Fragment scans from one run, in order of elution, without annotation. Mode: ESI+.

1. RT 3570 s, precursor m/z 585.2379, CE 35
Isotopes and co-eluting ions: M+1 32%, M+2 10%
568.2584:58; 567.3463:256; 541.4254:167; 509.3146:122; 455.2120:276; 438.2761:270; 437.2964:999; 327.1071:116; 309.1233:138; 277.2088:80

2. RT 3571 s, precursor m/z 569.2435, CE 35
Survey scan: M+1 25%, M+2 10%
551.4935:351; 550.8419:244; 507.3965:58; 493.2469:101; 475.3781:57; 439.2410:197; 421.2890:999; 403.3299:75; 277.2057:103; 261.1635:67

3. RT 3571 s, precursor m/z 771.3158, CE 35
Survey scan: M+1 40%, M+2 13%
753.5258:999; 752.9035:551; 641.3876:161; 623.4370:853; 622.6815:228; 605.3906:905; 604.4820:121; 479.3073:122; 475.3538:196; 349.2642:158

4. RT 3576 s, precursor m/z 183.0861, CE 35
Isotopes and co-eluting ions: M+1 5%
164.9742:999; 147.0030:614; 141.8686:49; 128.9572:113; 68.9312:44

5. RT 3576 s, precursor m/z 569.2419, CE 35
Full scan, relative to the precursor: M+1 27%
551.3335:827; 550.6050:153; 507.4093:89; 493.3712:92; 475.3585:77; 439.3458:175; 438.4073:76; 421.2516:999; 403.3770:221; 261.2198:87

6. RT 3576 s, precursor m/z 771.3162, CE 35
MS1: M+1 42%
753.4257:999; 752.6072:141; 641.2896:246; 623.3535:798; 605.3988:727; 604.7259:127; 493.3917:116; 479.3029:198; 475.3809:179; 349.2808:195

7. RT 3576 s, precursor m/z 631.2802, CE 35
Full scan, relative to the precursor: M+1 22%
613.3294:58; 599.3967:999; 598.3730:141

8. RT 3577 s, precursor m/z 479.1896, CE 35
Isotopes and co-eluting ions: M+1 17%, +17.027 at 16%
461.2984:999; 443.1886:157; 433.0902:134; 415.4937:88; 375.2022:118; 371.2318:112; 317.1630:80; 315.3872:90; 291.3254:88; 231.1233:500

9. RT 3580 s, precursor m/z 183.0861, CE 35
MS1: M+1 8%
165.0399:999; 146.9757:606; 141.9837:40; 129.0405:116

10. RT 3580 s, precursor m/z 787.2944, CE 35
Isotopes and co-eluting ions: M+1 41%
769.5790:85; 711.3665:279; 710.5386:64; 657.3201:999; 656.3483:199; 639.4461:967; 638.6876:289; 581.3259:218; 580.6282:62; 563.3974:128

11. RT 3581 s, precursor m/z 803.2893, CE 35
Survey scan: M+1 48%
785.3502:522; 784.4285:157; 727.3493:112; 726.3803:86; 673.3874:999; 672.3857:435; 655.3713:610; 654.3513:161; 597.3437:213; 579.3145:121

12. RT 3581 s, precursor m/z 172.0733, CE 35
154.0070:129; 130.9246:999

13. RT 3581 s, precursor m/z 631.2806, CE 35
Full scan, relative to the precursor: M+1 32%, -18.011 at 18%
613.4310:71; 612.6464:77; 599.4643:999; 598.8029:359; 469.3281:57

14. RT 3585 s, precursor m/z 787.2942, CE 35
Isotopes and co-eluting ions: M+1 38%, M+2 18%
769.4726:79; 711.3647:234; 710.5477:68; 693.3845:48; 657.3750:874; 656.5234:261; 639.4410:999; 638.6516:292; 581.3201:281; 563.3558:171

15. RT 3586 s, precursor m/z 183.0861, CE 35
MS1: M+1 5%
165.0355:999; 146.9526:577; 141.9323:44; 129.0088:115

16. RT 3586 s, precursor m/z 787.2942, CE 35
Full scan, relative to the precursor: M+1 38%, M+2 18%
769.4384:81; 712.3736:76; 711.3525:238; 658.3544:278; 657.3366:985; 640.4199:323; 639.4640:999; 582.3631:73; 581.3195:250; 563.3683:122

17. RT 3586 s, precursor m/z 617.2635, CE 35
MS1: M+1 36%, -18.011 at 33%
599.4281:999; 598.5592:187; 585.4586:41; 567.2043:126; 487.3813:91; 469.2836:520

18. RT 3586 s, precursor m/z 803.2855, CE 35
785.4539:478; 784.3348:145; 727.3651:152; 673.3997:999; 672.4207:385; 655.4493:620; 654.3714:215; 597.3317:215; 596.3552:108; 579.3286:87

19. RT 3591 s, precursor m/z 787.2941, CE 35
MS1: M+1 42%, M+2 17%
769.4256:112; 711.3784:235; 710.4659:53; 657.3742:868; 656.5224:290; 639.4244:999; 638.6579:337; 581.2861:290; 580.3249:49; 563.3824:175

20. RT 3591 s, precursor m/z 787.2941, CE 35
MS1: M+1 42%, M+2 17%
769.4523:100; 712.4505:81; 711.3654:235; 658.3396:332; 657.3442:954; 640.4196:381; 639.4204:999; 582.3530:82; 581.2762:242; 563.3182:122

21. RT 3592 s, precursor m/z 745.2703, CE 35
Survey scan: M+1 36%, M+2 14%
727.4086:956; 726.4804:314; 668.4235:53; 615.3502:292; 614.3734:221; 613.4658:55; 597.3968:999; 596.4969:329; 579.4230:52

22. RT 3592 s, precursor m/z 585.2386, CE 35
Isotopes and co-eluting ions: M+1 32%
567.2103:891; 509.3437:275; 455.1514:778; 437.2147:999; 419.2425:169; 327.1379:311; 309.2057:393; 301.2024:150; 291.1277:164; 179.0133:119

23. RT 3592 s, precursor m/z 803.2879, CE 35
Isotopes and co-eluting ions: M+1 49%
785.5068:227; 784.4010:87; 727.3415:136; 673.3469:999; 672.3486:330; 655.3917:536; 654.5603:173; 597.3288:222; 596.4104:80; 579.3790:142

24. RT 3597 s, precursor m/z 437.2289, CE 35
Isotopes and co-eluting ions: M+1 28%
419.3748:999; 319.2272:418; 307.1912:46; 301.2297:46; 291.1875:310; 217.2192:63

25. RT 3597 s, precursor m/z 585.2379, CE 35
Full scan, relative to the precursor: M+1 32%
567.2975:693; 566.3572:176; 509.3569:447; 455.2151:762; 437.2174:999; 419.3181:196; 327.1592:227; 309.1438:370; 291.1901:161; 275.2431:161

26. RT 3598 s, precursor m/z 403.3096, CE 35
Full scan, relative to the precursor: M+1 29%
343.3475:235; 301.3701:76; 189.1610:76; 177.0058:999; 175.0338:102

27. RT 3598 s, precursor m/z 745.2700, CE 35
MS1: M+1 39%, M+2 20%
727.4850:934; 726.5078:296; 668.2752:91; 615.3665:419; 614.3436:347; 613.4957:62; 597.3726:999; 596.5627:288; 579.3943:55; 259.2635:51

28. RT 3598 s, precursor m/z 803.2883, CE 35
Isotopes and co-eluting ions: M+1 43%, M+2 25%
785.3962:94; 727.3294:103; 674.3536:259; 673.3404:999; 656.3902:65; 655.3986:217; 598.3135:53; 597.2925:199; 579.3239:49

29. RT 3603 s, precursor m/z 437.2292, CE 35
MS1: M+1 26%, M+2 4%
419.3286:999; 319.1971:387; 301.3675:60; 291.2251:330; 217.1575:61

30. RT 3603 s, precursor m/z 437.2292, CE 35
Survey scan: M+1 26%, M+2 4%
420.3047:359; 419.3038:999; 320.3016:145; 319.1915:469; 301.3104:67; 292.2730:90; 291.2424:400; 273.2388:47; 263.2154:54; 217.1531:88

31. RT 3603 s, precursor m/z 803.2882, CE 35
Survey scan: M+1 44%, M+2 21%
785.4273:77; 727.3099:99; 674.3458:214; 673.3806:999; 655.3862:154; 598.3546:47; 597.3146:178

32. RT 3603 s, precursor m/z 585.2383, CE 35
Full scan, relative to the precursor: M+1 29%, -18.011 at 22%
567.3145:306; 509.4103:170; 455.1557:420; 437.2030:999; 419.2437:107; 351.2013:69; 327.1244:77; 309.1730:138; 291.2827:63; 275.3127:65

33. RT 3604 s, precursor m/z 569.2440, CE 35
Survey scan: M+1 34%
551.3178:999; 550.4820:276; 493.3994:61; 492.3671:68; 475.4030:68; 439.3313:137; 438.3446:273; 437.4987:103; 421.3025:256; 420.4479:47

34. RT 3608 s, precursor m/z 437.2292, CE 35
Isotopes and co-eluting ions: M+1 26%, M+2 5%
419.3047:999; 319.1649:392; 301.3356:50; 291.2246:311; 263.1945:41; 217.2025:58

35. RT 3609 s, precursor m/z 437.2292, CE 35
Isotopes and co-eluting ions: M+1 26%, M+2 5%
420.3483:163; 419.3358:999; 320.2329:66; 319.1932:499; 301.2979:62; 292.2243:55; 291.2284:366; 217.1663:80

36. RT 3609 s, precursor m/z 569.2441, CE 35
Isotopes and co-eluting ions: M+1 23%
551.2816:999; 550.3410:285; 493.3431:67; 492.3441:170; 439.3670:255; 438.2987:781; 437.2674:195; 421.2918:137; 420.3195:69; 403.2078:46

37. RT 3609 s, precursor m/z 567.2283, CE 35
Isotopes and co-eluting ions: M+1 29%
549.3670:148; 491.3448:177; 437.1743:999; 419.2943:67; 343.3093:55; 289.2709:47

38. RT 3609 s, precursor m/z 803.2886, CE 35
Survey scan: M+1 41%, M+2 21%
785.4431:78; 727.3171:91; 674.3543:257; 673.3662:999; 656.4200:43; 655.3481:138; 598.3267:57; 597.2763:176

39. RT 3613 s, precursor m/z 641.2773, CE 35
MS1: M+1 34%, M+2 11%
623.3665:999; 622.5239:205; 493.2709:847; 492.4174:132; 475.4307:722; 405.3685:161; 317.2121:141; 253.1647:73; 219.1307:106; 201.1558:104

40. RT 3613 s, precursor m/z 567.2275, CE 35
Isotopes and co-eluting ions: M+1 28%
549.3417:155; 491.2037:255; 437.2814:999; 436.3851:119; 419.3838:64; 343.1989:59; 289.1967:58

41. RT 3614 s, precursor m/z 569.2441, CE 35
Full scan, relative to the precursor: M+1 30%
551.2911:964; 550.3098:301; 493.3795:83; 492.3069:218; 439.3424:330; 438.2988:999; 437.3053:268; 421.3219:132; 420.3723:74

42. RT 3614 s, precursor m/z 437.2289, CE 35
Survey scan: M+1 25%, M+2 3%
420.2803:196; 419.3120:999; 320.2304:73; 319.2144:480; 307.2399:56; 301.2834:57; 292.2548:54; 291.2553:325; 263.2361:51; 217.1444:84

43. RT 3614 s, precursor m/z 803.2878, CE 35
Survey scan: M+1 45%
785.5003:102; 784.4892:56; 727.3544:111; 673.3625:999; 672.3271:261; 655.3814:152; 654.4645:56; 597.3183:205; 596.4481:47; 569.4437:46

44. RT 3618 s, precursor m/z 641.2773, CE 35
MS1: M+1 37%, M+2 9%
623.3729:999; 622.5740:259; 493.3738:818; 475.3497:790; 474.4686:116; 405.3712:163; 349.1683:101; 317.2265:128; 235.0619:90; 219.2074:121

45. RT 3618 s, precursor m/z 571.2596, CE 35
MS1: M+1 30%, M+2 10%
553.3482:999; 552.4379:272; 535.3922:56; 477.3840:70; 423.2980:238; 422.4874:47; 373.2939:65; 243.1825:221

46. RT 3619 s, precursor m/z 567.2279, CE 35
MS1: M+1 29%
549.4310:158; 491.2431:280; 437.1949:999; 419.2354:71; 343.2487:46; 289.1572:58

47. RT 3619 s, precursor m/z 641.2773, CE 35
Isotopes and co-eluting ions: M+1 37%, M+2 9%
624.5109:241; 623.3929:999; 494.3109:210; 493.3040:838; 476.2966:188; 475.3292:720; 405.3171:141; 349.2050:117; 253.1621:97; 219.1521:149

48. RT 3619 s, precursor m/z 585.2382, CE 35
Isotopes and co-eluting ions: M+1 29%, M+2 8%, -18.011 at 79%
567.3254:83; 509.3592:93; 455.1584:198; 438.2801:244; 437.2839:999; 311.1167:47; 277.0540:85

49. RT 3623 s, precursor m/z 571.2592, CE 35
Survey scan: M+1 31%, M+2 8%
553.3332:999; 552.4956:195; 535.2415:49; 477.2894:84; 423.2858:244; 373.3220:59; 243.1604:220

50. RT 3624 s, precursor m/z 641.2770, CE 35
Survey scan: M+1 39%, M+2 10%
623.3894:999; 622.5072:256; 493.3122:759; 492.5698:174; 475.3660:789; 474.3898:132; 405.1833:172; 317.3007:118; 219.1313:112; 201.0035:101

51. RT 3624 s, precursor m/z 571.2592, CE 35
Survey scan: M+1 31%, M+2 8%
554.3597:124; 553.2816:999; 477.2989:59; 423.2664:211; 243.1431:167

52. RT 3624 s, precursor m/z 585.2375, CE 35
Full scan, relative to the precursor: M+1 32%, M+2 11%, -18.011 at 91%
567.3177:148; 566.4319:56; 509.3630:124; 455.3629:135; 454.6841:68; 437.2809:999; 436.3783:124; 311.1941:72; 309.1171:58; 277.1813:60

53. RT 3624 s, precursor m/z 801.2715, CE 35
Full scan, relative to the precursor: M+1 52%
783.5257:111; 725.4399:147; 671.3251:929; 670.4920:270; 653.3455:999; 652.3386:212; 595.2896:448; 594.5247:114; 577.3565:277; 567.2156:189

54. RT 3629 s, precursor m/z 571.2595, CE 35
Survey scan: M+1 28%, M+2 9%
553.3911:999; 552.5458:252; 535.3112:56; 477.2974:75; 423.4418:170; 422.7572:108; 373.2667:54; 243.1913:243

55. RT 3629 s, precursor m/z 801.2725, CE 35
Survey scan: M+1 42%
725.3409:156; 671.3281:967; 670.4274:332; 653.3837:999; 652.5174:320; 595.3051:544; 594.4770:144; 577.3192:310; 567.3303:146; 549.3214:136

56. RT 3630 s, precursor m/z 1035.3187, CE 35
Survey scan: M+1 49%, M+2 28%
1017.4600:999; 1016.5641:562; 905.4376:298; 887.4001:396; 743.3857:401; 742.2724:210; 613.2777:408; 612.3151:153; 543.2521:131; 537.2465:164

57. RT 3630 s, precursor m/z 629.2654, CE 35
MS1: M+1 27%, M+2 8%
611.3841:63; 610.3656:70; 569.3384:43; 553.3834:131; 499.2285:262; 498.2659:48; 481.3225:999; 480.5278:126; 421.4419:205; 277.1785:52

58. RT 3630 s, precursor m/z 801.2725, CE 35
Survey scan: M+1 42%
783.3862:103; 725.2820:116; 672.3419:289; 671.3259:999; 654.3388:270; 653.3354:938; 596.3312:112; 595.2853:469; 577.2374:243; 567.2010:130

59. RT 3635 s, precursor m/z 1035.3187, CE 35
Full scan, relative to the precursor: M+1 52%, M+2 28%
1017.4404:999; 1016.5883:496; 905.4088:294; 887.4265:398; 743.3030:394; 742.2543:196; 725.4082:129; 613.3086:402; 612.3660:141; 537.3194:140

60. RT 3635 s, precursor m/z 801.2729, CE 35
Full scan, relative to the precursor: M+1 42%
783.4267:88; 671.3098:999; 670.4273:340; 653.3834:609; 652.5770:181; 595.3074:469; 594.6635:175; 577.4012:276; 567.3691:88; 549.2898:94

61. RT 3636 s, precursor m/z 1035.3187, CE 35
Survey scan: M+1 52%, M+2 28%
1018.4592:248; 1017.4490:999; 973.4694:84; 905.3785:278; 887.3618:338; 743.3102:456; 725.3856:119; 613.2268:454; 543.2955:138; 537.2805:85

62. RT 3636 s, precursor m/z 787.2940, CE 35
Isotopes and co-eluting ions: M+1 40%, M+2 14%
769.4566:210; 657.4308:999; 656.3854:182; 639.4045:115; 529.3117:230; 511.3896:222; 381.1909:207; 363.1781:101; 305.2127:91; 277.2450:119

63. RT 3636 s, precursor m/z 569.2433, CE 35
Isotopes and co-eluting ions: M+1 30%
551.3853:999; 550.7261:352; 493.3951:140; 475.3043:96; 439.2857:399; 438.3981:172; 421.1813:373; 389.3120:85; 323.1495:89; 259.1838:108

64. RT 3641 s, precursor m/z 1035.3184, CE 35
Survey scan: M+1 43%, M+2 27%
1017.4900:999; 1016.5703:507; 905.3783:233; 887.3672:347; 886.4116:147; 743.2938:454; 742.4038:239; 725.2899:131; 613.3204:367; 537.3054:131

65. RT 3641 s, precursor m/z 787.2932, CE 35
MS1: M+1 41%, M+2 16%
769.5057:228; 657.4288:999; 656.4210:229; 639.3700:95; 529.3617:330; 528.3784:85; 511.2980:196; 381.1371:167; 363.2178:95; 277.1923:128

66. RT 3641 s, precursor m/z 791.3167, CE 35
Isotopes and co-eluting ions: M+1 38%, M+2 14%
759.4314:999; 715.6035:502; 714.9688:236; 661.3569:769; 660.5386:394; 643.3922:377; 629.2370:793; 625.4025:306; 611.3417:597; 433.3234:323

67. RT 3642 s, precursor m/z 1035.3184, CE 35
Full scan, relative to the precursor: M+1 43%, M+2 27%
1018.4349:232; 1017.4014:999; 905.3013:221; 888.4073:92; 887.4083:321; 743.3123:424; 725.3563:117; 613.1680:395; 543.1740:132; 537.2144:139

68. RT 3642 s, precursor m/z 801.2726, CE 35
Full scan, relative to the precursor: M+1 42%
783.4100:80; 725.2930:100; 672.3230:283; 671.3130:999; 654.3278:87; 653.2944:272; 596.2746:134; 595.2361:511; 577.3292:161; 507.2563:74

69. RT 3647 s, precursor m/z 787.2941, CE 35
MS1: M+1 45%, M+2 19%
769.4841:246; 768.4080:93; 657.4198:999; 656.6399:360; 639.4814:115; 529.4177:356; 528.3113:88; 511.2581:163; 381.1772:145; 277.1681:97

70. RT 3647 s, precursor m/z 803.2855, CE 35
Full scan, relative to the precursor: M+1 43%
785.5222:119; 727.3869:99; 673.3854:999; 672.4735:588; 671.7708:192; 655.3550:253; 654.3436:173; 597.2746:322; 596.3366:193; 579.2847:132

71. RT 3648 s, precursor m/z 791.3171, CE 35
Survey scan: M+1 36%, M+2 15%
759.3276:999; 715.5687:548; 661.3617:888; 660.5867:203; 643.3771:367; 629.3921:533; 625.3349:350; 611.3514:474; 579.2840:224; 433.2523:359

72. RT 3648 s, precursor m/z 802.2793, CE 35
783.4063:88; 725.2992:112; 672.3360:437; 671.2636:999; 654.3147:136; 653.3690:260; 596.2641:170; 595.2604:489; 577.3118:134; 507.3004:67

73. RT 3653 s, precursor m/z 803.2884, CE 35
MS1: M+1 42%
785.3951:115; 727.4116:89; 673.3820:999; 672.5555:316; 655.3671:228; 654.2952:77; 597.2773:306; 596.2327:72; 579.3539:116; 493.4291:96

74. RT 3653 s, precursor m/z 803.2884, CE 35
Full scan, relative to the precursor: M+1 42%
785.3931:78; 727.3498:100; 674.3479:202; 673.3306:999; 656.3961:44; 655.3851:180; 598.3920:50; 597.2750:215; 579.3019:74; 493.3807:73

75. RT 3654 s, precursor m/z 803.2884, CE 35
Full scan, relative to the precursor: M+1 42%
787.4280:244; 786.4312:165; 728.4237:118; 675.3743:492; 674.4055:999; 673.5522:269; 657.4239:165; 656.4852:210; 599.3168:116; 598.3394:224

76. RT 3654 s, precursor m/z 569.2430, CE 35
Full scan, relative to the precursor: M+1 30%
551.2971:999; 550.2510:509; 493.3030:59; 492.3024:58; 475.2639:51; 439.2824:114; 438.2434:155; 421.3152:199; 420.3983:75; 403.2677:105

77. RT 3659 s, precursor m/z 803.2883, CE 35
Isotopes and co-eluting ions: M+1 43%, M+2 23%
785.4225:87; 784.6869:43; 727.3696:111; 673.3532:999; 672.2943:258; 655.4932:206; 597.3107:236; 596.5558:53; 579.3260:96; 493.2611:87

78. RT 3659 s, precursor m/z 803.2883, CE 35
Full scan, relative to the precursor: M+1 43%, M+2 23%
785.3961:102; 727.3087:112; 674.3209:210; 673.3337:999; 656.4191:43; 655.4071:182; 598.3182:48; 597.2900:208; 579.3721:76; 493.3364:79

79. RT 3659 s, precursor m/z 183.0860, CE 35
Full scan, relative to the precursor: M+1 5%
164.9630:999; 147.0614:592; 128.9531:111

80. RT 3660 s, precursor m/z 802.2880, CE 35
784.4117:118; 726.3087:101; 673.3434:189; 672.3572:999; 671.3005:625; 654.3804:228; 653.3116:225; 597.3699:90; 596.2991:199; 595.2926:253

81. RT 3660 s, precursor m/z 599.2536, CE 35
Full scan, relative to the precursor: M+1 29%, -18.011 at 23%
581.3386:210; 580.5235:71; 567.1968:999; 523.4781:43; 469.3983:121; 451.4180:374; 437.2020:75; 433.4160:56

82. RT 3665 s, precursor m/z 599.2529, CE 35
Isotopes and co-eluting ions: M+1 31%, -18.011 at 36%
581.4711:999; 580.6213:235; 567.4352:748; 566.7867:325; 475.4496:118; 469.2913:156; 451.4099:514; 433.2758:242; 405.3750:168; 317.2104:100

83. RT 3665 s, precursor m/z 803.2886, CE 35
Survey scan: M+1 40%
785.3636:121; 727.3059:93; 674.3636:307; 673.3261:999; 656.3902:88; 655.3952:224; 598.3099:65; 597.3600:221; 579.2350:81; 493.2881:74

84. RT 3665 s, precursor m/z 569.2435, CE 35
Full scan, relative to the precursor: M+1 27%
551.3370:999; 550.3726:390; 493.2619:67; 492.3338:71; 475.3645:78; 439.2939:180; 438.2612:159; 421.2601:207; 405.3604:59; 403.3796:145

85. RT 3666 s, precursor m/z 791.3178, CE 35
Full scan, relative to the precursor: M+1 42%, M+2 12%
759.4755:896; 758.6257:183; 715.4673:653; 661.4474:999; 643.3619:383; 629.3441:579; 625.5000:282; 611.2952:469; 593.4860:216; 579.4085:231

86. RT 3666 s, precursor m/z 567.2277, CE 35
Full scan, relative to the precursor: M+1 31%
549.1848:999; 491.4158:221; 490.7912:49; 437.2554:547; 436.4883:62; 419.3094:195; 387.3118:55; 257.2647:97

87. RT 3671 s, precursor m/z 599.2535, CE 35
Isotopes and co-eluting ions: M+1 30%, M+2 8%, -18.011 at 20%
581.4238:999; 580.4295:268; 567.2787:370; 475.3930:215; 469.3073:154; 451.2177:632; 433.3712:352; 404.8637:104; 317.2327:133; 176.9612:85

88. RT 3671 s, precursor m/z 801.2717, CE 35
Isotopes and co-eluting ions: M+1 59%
783.3880:175; 725.3891:97; 671.3858:999; 670.5180:330; 653.3814:449; 652.3986:82; 595.2713:383; 577.2836:135; 567.3511:92; 525.4482:59

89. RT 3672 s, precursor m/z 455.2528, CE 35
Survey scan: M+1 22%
437.2500:999; 405.3316:245

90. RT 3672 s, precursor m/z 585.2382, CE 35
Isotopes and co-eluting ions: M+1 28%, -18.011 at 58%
567.3126:999; 566.4672:292; 511.3907:136; 455.3967:280; 437.4650:343; 436.8630:285; 381.2235:170; 309.1912:236; 291.2174:144; 277.1835:270

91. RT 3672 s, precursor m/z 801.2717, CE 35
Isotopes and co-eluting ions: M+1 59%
783.3887:152; 725.3182:79; 672.3311:411; 671.3375:999; 654.3633:118; 653.3361:344; 596.2549:123; 595.2376:304; 577.2893:115; 509.2102:78

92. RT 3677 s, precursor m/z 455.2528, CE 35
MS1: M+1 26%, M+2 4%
437.2708:999; 405.2383:271

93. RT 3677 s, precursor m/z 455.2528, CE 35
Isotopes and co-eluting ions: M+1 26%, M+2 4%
438.4014:303; 437.3485:999; 406.3491:82; 405.3103:231

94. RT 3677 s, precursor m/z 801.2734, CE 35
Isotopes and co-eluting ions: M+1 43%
783.3681:181; 725.3638:108; 671.3333:999; 670.4788:246; 653.3499:539; 652.5069:183; 595.2547:393; 577.3541:272; 549.3659:94; 509.3471:87

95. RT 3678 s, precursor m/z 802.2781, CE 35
783.4315:147; 725.3373:112; 672.3229:386; 671.2767:999; 654.3851:187; 653.3768:459; 596.3005:125; 595.3287:388; 577.3030:185; 509.3455:77

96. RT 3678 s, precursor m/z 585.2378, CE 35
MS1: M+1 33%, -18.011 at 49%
567.3220:999; 566.4377:282; 511.4109:121; 509.3788:180; 455.3187:381; 454.3758:120; 437.3443:649; 381.3560:141; 309.2339:224; 277.2105:190

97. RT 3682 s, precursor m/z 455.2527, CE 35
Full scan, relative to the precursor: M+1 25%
437.2870:999; 405.3124:228

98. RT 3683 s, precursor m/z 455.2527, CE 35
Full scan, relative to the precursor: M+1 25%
438.3073:309; 437.2942:999; 406.2767:67; 405.2935:192

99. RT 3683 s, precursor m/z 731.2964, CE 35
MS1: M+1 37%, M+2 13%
713.4697:999; 712.5820:264; 677.4277:181; 647.3890:243; 601.3981:153; 600.3878:288; 583.4460:164; 582.3981:330; 421.2310:184; 275.1103:367

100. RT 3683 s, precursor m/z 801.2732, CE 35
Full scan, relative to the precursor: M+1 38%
783.3970:111; 725.3862:97; 671.3425:999; 670.3345:198; 653.3740:531; 652.3475:110; 595.3338:339; 594.6751:97; 577.3062:253; 549.3538:72

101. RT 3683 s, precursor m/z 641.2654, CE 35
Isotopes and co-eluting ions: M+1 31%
623.4421:999; 622.3371:123; 493.3239:527; 492.5070:68; 475.2907:656; 405.2978:205; 349.2464:70; 317.2136:106; 253.1673:111; 219.0542:148

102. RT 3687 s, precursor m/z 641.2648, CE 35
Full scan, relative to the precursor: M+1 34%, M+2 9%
623.3477:999; 622.5346:216; 493.3447:471; 475.3418:689; 405.3530:164; 317.2843:103; 273.1351:70; 253.0593:124; 235.1451:78; 219.1182:161

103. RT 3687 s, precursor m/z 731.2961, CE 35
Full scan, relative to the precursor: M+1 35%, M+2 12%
713.3069:999; 712.3717:206; 695.2405:179; 677.3776:104; 647.3278:265; 600.3675:149; 582.4672:133; 421.3521:152; 275.0643:304; 239.0781:113

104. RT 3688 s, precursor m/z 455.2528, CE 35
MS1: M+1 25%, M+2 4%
438.3444:238; 437.3611:999; 406.3949:61; 405.2863:181

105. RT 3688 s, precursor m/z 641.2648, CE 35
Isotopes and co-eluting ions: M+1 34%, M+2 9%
624.3749:271; 623.3817:999; 493.3185:460; 476.3250:139; 475.3441:622; 405.2363:182; 349.2421:104; 253.1643:140; 235.1126:102; 219.0989:177

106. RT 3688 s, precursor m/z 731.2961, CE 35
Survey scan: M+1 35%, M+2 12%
713.2597:999; 695.2717:177; 677.4053:107; 647.2920:251; 583.3918:54; 439.1617:75; 421.2850:141; 403.3260:59; 275.0739:260; 239.0879:85

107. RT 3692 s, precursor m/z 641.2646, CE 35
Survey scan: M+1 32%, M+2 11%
623.4797:999; 622.6153:199; 493.2357:636; 475.3434:692; 474.4232:109; 405.2888:181; 317.3222:102; 289.1454:81; 253.0564:102; 219.1119:185

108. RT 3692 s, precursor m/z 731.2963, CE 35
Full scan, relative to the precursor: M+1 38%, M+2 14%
713.3410:999; 712.4049:153; 695.3607:154; 677.4066:147; 647.4657:229; 646.7891:101; 439.2033:95; 421.2860:134; 275.1171:314; 239.1702:103

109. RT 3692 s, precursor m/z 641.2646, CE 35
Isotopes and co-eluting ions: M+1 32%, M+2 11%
624.3588:243; 623.3342:999; 494.3182:103; 493.2946:568; 476.3394:136; 475.3007:631; 405.3088:164; 253.0838:130; 235.0986:98; 219.0177:210

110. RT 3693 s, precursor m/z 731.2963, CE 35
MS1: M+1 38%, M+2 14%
714.3879:73; 713.3063:999; 695.3052:181; 677.3295:113; 647.3436:234; 439.1100:96; 421.3846:151; 403.3586:65; 275.0839:270; 239.0841:80

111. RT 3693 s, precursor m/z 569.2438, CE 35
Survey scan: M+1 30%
551.3174:875; 550.4550:229; 493.3176:130; 475.3768:82; 439.2281:230; 421.3406:999; 405.3904:98; 403.3299:194; 317.3735:77; 275.2846:72

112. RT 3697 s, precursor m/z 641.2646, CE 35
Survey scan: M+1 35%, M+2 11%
624.3895:244; 623.3268:999; 494.3192:126; 493.2877:467; 476.3627:140; 475.3231:573; 405.3059:158; 317.2559:107; 253.0941:118; 219.1446:176

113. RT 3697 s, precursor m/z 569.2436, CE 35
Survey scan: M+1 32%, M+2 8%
551.4011:383; 550.4431:101; 493.3638:99; 475.3160:45; 439.3054:122; 421.3136:999; 405.3422:57; 403.2529:96; 317.1804:42

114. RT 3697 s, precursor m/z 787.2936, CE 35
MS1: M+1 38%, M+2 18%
769.4730:409; 657.3573:515; 511.2880:835; 510.1899:217; 493.2257:674; 492.2236:225; 381.2576:999; 380.2202:235; 363.2084:175; 277.2420:406

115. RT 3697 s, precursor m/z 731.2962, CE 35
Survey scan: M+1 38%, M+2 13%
714.2933:185; 713.2780:999; 695.3016:180; 677.3153:122; 647.2902:253; 439.1353:98; 421.2587:146; 275.0845:292; 257.0667:48; 239.1046:81

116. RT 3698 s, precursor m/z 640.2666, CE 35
622.4213:999; 621.7785:240; 493.2894:170; 492.2800:450; 475.3212:276; 474.2987:545; 405.3276:141; 348.0993:83; 317.3211:84; 218.1556:136

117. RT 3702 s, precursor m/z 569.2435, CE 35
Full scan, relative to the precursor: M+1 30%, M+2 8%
551.3569:304; 550.3704:74; 493.3849:90; 475.4251:48; 439.2003:105; 421.3160:999; 420.4796:150; 405.3566:68; 403.3153:76; 317.1608:50

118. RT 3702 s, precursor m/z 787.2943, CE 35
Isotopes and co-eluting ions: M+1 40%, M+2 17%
769.4941:357; 657.3663:510; 511.2571:743; 510.3860:318; 493.2386:755; 492.2434:223; 381.1381:999; 380.1260:234; 363.1783:185; 277.1492:429

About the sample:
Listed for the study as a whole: Petroselinum crispum, blank sample
Acquired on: LTQ-FT (Thermo Fisher Scientific)
Sample: tissue: root; organism: Petroselinum crispum; treatment: cultivation shelf grown, 15N labeled; cultivar: Paramount
Dataset: LC-MS analysis of parsley
Accession: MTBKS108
